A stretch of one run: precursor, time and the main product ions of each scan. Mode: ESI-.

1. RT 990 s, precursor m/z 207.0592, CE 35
173.1657/100
74.0197/39
162.9489/22
188.9299/12
163.8404/3

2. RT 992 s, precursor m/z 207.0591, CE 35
173.1087/100
74.0047/41
163.0112/24
189.0383/7
83.9945/3

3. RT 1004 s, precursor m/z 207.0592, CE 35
173.0174/100
74.0052/35
163.0179/22
189.1976/14

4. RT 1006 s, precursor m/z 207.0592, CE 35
173.1523/100
74.0481/32
163.0380/25
189.0439/9

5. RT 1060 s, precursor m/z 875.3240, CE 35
727.4200/100
828.5401/97
710.2244/96
668.0507/64
709.6201/60
625.3710/16
728.2144/9
723.6509/7
525.2352/5
465.4225/3

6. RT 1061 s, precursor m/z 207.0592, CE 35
173.0612/100
74.0837/49
163.0290/18
189.1108/12
83.9592/3
180.1087/3
72.0684/3

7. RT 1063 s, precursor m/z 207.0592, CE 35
173.0706/100
163.0847/18
189.0764/8
133.9741/4

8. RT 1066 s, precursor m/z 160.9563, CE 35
125.0352/100

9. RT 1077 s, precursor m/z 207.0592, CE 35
173.0482/100
74.0170/40
163.0217/13
189.1528/10
164.0822/2

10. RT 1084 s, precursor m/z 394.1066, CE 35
348.1724/100
221.0277/16
171.9821/11
293.0015/7

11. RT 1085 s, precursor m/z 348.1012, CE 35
207.1088/100
304.0754/94

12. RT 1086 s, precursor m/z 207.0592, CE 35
173.0236/100
74.0729/34
163.0319/17
189.1371/8
164.0815/3
72.0775/3
83.9259/3
134.1312/2

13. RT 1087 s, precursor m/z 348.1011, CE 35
207.0567/100
304.0809/80

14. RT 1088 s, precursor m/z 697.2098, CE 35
347.9301/100
207.2009/39
304.1134/20
347.2809/18
653.0096/6
668.0158/6
477.4052/5
470.0683/5
619.1981/4
237.1113/4

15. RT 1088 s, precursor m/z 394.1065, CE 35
347.9882/100
376.3007/27
219.1137/25
358.3471/18
350.2010/14
372.0483/12
304.2436/10

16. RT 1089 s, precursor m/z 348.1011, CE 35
207.0464/100
304.0397/82

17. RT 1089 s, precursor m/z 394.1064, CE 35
347.9720/100
312.8271/36
327.2380/29
349.8863/20
299.2101/17
263.2051/15
221.0273/14
238.0854/13
358.9623/13
280.9790/10

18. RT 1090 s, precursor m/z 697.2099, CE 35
347.8105/100
207.0715/55
304.1573/40
618.9589/16
638.8362/15
652.8641/13
593.0363/11
537.9017/7
262.3177/4
242.2678/4

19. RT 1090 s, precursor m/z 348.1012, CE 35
207.1388/100
304.0708/81

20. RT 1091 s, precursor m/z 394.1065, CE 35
348.0562/100
346.7753/27
142.1027/19
370.3380/15
219.0779/14
337.0627/14
127.8850/9

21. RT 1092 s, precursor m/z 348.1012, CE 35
207.0529/100
304.0416/81

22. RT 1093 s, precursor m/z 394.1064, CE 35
348.2480/100
292.9331/44
358.2363/22
377.2002/20
384.9254/18
350.1790/16
220.8213/14

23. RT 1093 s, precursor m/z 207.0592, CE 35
173.0742/100
74.0099/36
189.0753/10
163.0348/10
72.0781/3

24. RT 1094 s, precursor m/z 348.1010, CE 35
207.0972/100
304.0279/83

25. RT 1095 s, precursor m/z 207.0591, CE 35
173.1741/100
74.0378/47
163.1078/19
189.0765/11
71.9735/3
147.0640/3
83.9008/2

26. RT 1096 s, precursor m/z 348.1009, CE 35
207.0541/100
304.0522/83

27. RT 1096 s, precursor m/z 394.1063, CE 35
347.7943/100
376.1108/26
348.4329/20
358.0484/14
331.8757/10
336.1167/10
349.9066/8

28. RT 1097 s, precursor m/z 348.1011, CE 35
207.0548/100
304.1016/82

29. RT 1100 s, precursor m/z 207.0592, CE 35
173.0607/100
74.0181/37
163.0352/16
189.0562/8
72.0984/2

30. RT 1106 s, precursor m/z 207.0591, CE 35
173.0361/100
73.9896/36
163.0648/18
189.0120/10
84.0782/3

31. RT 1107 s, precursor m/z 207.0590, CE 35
173.0696/100
74.0790/49
163.0507/20
189.1710/14
84.0559/4
179.8025/3

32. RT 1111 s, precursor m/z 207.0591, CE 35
173.0471/100
74.0443/36
162.9730/21
189.0056/18

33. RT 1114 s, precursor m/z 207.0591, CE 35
173.0543/100
74.0613/41
162.9916/22
189.1252/17
134.0675/4
72.0815/3
84.0022/3

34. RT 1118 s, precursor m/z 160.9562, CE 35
125.0336/100
117.1400/8
145.1889/6
118.0183/2

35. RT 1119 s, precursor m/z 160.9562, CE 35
125.0479/100
132.9819/3

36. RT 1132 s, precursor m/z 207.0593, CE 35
173.0264/100
74.0762/38
162.9615/19
189.0645/13
147.1091/3
84.0634/3

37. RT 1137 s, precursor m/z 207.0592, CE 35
173.0867/100
74.0147/35
162.9425/15
189.1151/10
164.0398/3

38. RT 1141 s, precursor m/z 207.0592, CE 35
173.1192/100
73.9730/42
162.9211/22
189.1132/12
164.9672/3
147.1376/2

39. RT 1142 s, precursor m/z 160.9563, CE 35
125.0280/100
119.0526/3
145.0334/2

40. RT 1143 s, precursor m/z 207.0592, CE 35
173.0228/100
74.0239/42
163.0089/21
189.1538/14
83.8956/4
134.0832/4

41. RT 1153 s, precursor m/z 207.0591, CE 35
173.0605/100
74.0104/37
162.9814/16
189.0829/10
164.0653/3

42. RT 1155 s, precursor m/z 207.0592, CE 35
173.1561/100
73.9836/39
162.9942/26
189.1329/11
165.1059/3
84.1125/2

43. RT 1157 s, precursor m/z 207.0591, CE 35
173.1267/100
74.0760/32
163.0707/17
189.1152/12
164.0904/3
165.1682/3
84.0329/2

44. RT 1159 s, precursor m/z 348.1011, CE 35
207.0803/100
304.1645/86

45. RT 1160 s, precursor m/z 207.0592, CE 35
173.1294/100
74.0573/42
162.9646/17
189.0012/13
134.0785/7
165.0628/2

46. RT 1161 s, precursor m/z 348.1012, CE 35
207.0658/100
304.0609/78

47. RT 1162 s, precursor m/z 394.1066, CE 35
348.0349/100
306.9017/27
376.1453/22
347.1323/19
172.1975/17
219.9065/16
209.9422/15
358.0483/15
335.9364/15
253.0606/14

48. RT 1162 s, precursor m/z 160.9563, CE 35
124.9924/100
117.0683/5
145.1909/3

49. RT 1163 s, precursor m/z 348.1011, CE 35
207.0799/100
304.0831/81

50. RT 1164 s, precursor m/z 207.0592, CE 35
173.1223/100
74.0417/41
163.0453/15
189.0413/6
165.0689/3
84.0506/3

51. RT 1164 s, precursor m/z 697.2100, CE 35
347.3284/100
207.0405/88
348.0643/88
304.2242/81
582.2146/36
592.6250/35
593.2908/24
459.5315/19
494.2166/16
537.6443/14

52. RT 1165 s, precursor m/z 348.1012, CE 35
207.0735/100
304.0344/82

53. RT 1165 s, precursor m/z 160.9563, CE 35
124.9923/100
145.1425/6
86.9319/6
142.9758/3
133.1136/3
75.0960/3

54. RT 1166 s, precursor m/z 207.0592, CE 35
173.1621/100
73.9980/36
162.9910/22
189.1291/17
134.1371/4
84.0816/3

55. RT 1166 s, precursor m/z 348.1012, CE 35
207.0757/100
304.1298/79

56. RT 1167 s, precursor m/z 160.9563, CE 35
125.0477/100
117.1752/5

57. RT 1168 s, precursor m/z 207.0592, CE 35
173.0818/100
73.9853/29
163.0484/22
189.0583/14
164.9948/4
164.0585/2

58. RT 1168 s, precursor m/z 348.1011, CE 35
207.0450/100
304.0536/81

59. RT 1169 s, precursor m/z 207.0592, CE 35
173.0503/100
74.0175/39
189.0466/17
163.0886/16
134.0882/4

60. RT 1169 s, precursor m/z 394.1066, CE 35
347.9743/100
172.0168/35
221.0474/16
356.0343/14
377.1792/12
367.2544/10
376.0444/9
307.1531/8
127.8875/8
219.1215/8

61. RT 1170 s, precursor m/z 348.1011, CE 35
207.1025/100
304.0185/78

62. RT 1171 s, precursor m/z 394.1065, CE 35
347.9221/100
172.0562/16
221.0126/16
239.2625/7
358.1095/6
267.0354/5
277.1042/3

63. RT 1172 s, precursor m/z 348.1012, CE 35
207.0556/100
304.0593/80

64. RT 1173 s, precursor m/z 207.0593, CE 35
173.0551/100
74.1074/39
163.0423/19
189.1446/12
72.0151/3
133.9632/2

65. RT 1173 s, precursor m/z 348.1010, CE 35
207.0687/100
304.0652/81

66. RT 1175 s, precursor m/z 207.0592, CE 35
173.0509/100
74.0478/40
163.0756/21
189.1145/16
83.9221/3
164.1608/2
178.9427/2

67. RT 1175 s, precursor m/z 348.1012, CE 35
207.0599/100
304.0329/82

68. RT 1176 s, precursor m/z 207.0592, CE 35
173.0466/100
74.0558/43
163.0263/19
189.1489/17
72.0518/4
178.9308/3
84.0858/2

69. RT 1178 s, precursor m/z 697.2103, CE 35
348.0117/100
206.9998/58
304.1410/37
347.4030/30
618.8245/17
592.9077/11
541.1212/6
638.8525/5
652.7924/4
515.1728/4

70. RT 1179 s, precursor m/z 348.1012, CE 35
207.0862/100
304.0250/81

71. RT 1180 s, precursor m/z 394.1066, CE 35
348.0034/100
346.3978/35
358.0181/33
375.2751/16
219.1483/13
377.1539/11
331.9828/7
279.7970/6
223.0540/4
322.2881/4

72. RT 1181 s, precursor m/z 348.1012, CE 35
207.0724/100
304.0746/82

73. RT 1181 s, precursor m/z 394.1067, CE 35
347.8774/100
172.2089/22
374.4169/15
156.2056/15
220.9697/14
343.1741/11
358.2990/11
265.7883/7
349.1384/7

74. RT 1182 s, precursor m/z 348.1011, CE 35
207.0793/100
304.0274/80

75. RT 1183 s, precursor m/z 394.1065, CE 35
347.8609/100
172.0504/52
366.0771/36
207.2155/33
356.3384/23
376.2057/23
258.1086/22
358.0172/18
219.1269/14
336.9799/14

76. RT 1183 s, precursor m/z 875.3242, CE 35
709.9234/100
727.9135/77
668.1706/45
828.7912/44
827.8297/23
727.2737/12
713.9716/6
810.7493/6
857.3079/4
625.4302/3

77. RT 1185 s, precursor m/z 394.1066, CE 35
348.0056/100
172.2018/23
330.1188/19
275.9536/14
357.7554/11
220.8424/11
305.3650/11
173.2189/10
336.8702/10
317.8755/9

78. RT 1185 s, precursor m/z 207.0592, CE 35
173.0773/100
73.9918/36
163.0648/19
189.1353/12
134.1449/3
146.9921/2
72.0744/2

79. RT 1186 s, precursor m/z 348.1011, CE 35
207.0715/100
304.0639/84

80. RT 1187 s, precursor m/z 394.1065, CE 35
347.9660/100
234.9860/25
350.9467/24
287.0689/16
221.1757/11
358.1266/10
360.1429/9
373.3273/8

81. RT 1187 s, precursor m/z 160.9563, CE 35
125.0206/100
117.0895/9
145.0724/3

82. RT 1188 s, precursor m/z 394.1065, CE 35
347.9485/100
358.1197/17
379.0735/15
172.1421/15
220.9870/9
335.9016/6
246.0169/6
295.8969/6
206.9463/4

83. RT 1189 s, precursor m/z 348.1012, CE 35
207.0820/100
304.0939/81

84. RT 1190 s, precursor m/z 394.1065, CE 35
348.0836/100
172.1602/67
357.8985/19
221.0519/17
162.9603/10
358.9165/8
350.8557/8

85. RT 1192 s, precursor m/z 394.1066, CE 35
348.0378/100
221.0119/19
304.2758/16
372.0907/9
375.8517/8
332.0897/8
207.0674/6
377.0962/4

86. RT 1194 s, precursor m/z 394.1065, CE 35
347.4094/100
377.1790/27
172.1271/22
220.9083/21
277.3207/16
348.1943/15
376.1081/13
207.1342/11
326.6801/10
217.9802/7

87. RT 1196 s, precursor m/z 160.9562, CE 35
125.0478/100
116.9049/3

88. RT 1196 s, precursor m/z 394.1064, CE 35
347.9500/100
325.9402/21
358.9953/17
220.9815/14
207.1588/9
171.8617/9
313.8400/8
299.2660/8

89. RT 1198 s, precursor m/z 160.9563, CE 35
125.0408/100
145.1518/6
117.0719/6

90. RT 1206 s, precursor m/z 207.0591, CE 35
173.1350/100
74.0991/41
163.0733/18
189.0496/13
83.9147/4
72.0407/3
134.0592/2

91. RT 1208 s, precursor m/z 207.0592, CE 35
173.0664/100
74.0770/39
163.0658/18
189.0829/15
146.9507/4
84.0081/2

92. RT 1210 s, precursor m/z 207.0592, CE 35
173.0976/100
74.0534/36
163.0346/15
189.1473/13
84.0652/3
165.1727/3
180.1749/2

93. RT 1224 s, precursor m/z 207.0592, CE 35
173.1163/100
74.0747/36
163.0421/12
189.0627/12

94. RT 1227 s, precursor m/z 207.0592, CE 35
173.1524/100
73.9964/30
162.9286/16
189.1734/14
147.0869/3
84.0221/2
165.0411/2

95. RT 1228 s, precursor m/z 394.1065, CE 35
347.8999/100
172.1515/69
221.0944/38
163.1625/33
357.8710/30
350.0780/21
350.9664/21
340.7289/17
377.2908/14
156.1339/14

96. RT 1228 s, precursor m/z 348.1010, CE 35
207.0526/100
304.0638/85

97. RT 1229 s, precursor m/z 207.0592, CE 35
173.1269/100
74.0872/34
163.0284/20
189.0396/17
84.0556/3
134.1658/3

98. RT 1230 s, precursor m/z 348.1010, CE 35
207.0766/100
304.1083/76

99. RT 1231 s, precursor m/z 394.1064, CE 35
347.8734/100
384.4695/28
376.2788/17
172.0529/16
307.9751/7

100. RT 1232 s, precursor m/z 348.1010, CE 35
207.0713/100
304.0566/80

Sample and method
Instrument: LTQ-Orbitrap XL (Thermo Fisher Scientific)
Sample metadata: blank injection
Dataset: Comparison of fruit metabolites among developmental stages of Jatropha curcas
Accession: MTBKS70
